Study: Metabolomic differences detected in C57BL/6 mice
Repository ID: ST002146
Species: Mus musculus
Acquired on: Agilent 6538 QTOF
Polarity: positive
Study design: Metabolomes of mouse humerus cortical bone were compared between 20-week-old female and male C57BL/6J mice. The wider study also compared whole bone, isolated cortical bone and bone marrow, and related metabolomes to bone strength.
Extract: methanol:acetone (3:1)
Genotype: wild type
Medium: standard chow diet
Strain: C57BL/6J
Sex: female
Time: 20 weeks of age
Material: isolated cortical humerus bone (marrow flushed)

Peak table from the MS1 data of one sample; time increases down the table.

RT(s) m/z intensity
137 675.805 2.6e3
137 244.942 2.2e3
137 1035.594 1.8e3
137 314.187 1.6e3
137 1066.731 1.4e3
138 517.218 7.6e3
138 359.229 3.3e3
138 119.123 3.0e3
138 321.148 2.9e3
138 991.605 2.6e3
138 168.133 2.0e3
139 259.086 6.4e3
139 232.149 3.3e3
139 451.796 3.3e3
139 658.817 3.2e3
139 363.195 3.0e3
139 336.918 2.7e3
139 428.364 2.5e3
139 1000.661 2.3e3
139 930.765 2.3e3
139 228.265 1.6e3
139 540.878 1.5e3
141 371.159 6.7e3
141 641.331 6.4e3
141 430.382 3.6e3
141 421.232 3.3e3
141 296.205 3.0e3
141 475.298 3.0e3
141 259.276 2.8e3
141 761.829 2.2e3
141 1168.706 2.0e3
141 453.157 1.9e3
141 426.351 1.6e3
141 162.992 1.5e3
141 1050.759 1.2e3
142 365.153 5.0e3
142 1093.760 4.3e3
142 510.336 3.8e3
142 567.294 3.5e3
142 879.768 2.5e3
142 980.600 2.4e3
142 778.818 2.2e3
142 574.315 1.9e3
142 404.912 1.9e3
142 190.140 1.8e3
142 343.126 1.8e3
142 727.824 1.7e3
142 1236.702 1.3e3
144 889.797 7.5e3
144 641.323 7.5e3
144 651.855 7.3e3
144 311.923 7.1e3
144 511.830 6.9e3
144 940.791 6.0e3
144 438.194 6.0e3
144 414.237 5.3e3
144 947.577 5.2e3
144 467.287 3.8e3
144 794.787 3.1e3
144 296.181 3.0e3
144 862.779 2.7e3
144 468.288 2.4e3
144 1297.715 2.3e3
144 487.829 2.2e3
144 367.230 1.9e3
144 931.791 1.9e3
144 982.781 1.8e3
144 199.125 1.8e3
144 171.091 1.6e3
144 505.320 1.2e3
145 489.813 7.7e3
145 930.602 7.4e3
145 561.239 4.2e3
145 1001.552 3.9e3
145 400.334 3.8e3
145 213.139 3.2e3
145 811.780 2.8e3
145 301.140 2.6e3
145 367.236 2.5e3
145 496.827 2.2e3
145 518.833 2.1e3
145 438.886 1.9e3
145 1253.684 1.5e3
145 274.271 1.4e3
145 1236.679 1.4e3
145 1219.696 1.3e3
146 974.773 6.8e3
146 539.836 3.2e3
146 522.594 3.2e3
146 828.772 2.9e3
146 1032.733 2.3e3
146 964.746 2.2e3
146 1049.727 2.2e3
146 659.835 2.0e3
146 1100.723 1.9e3
146 274.121 1.5e3
146 1338.669 1.3e3
148 1110.747 4.9e3
148 110.093 4.7e3
148 1229.712 4.0e3
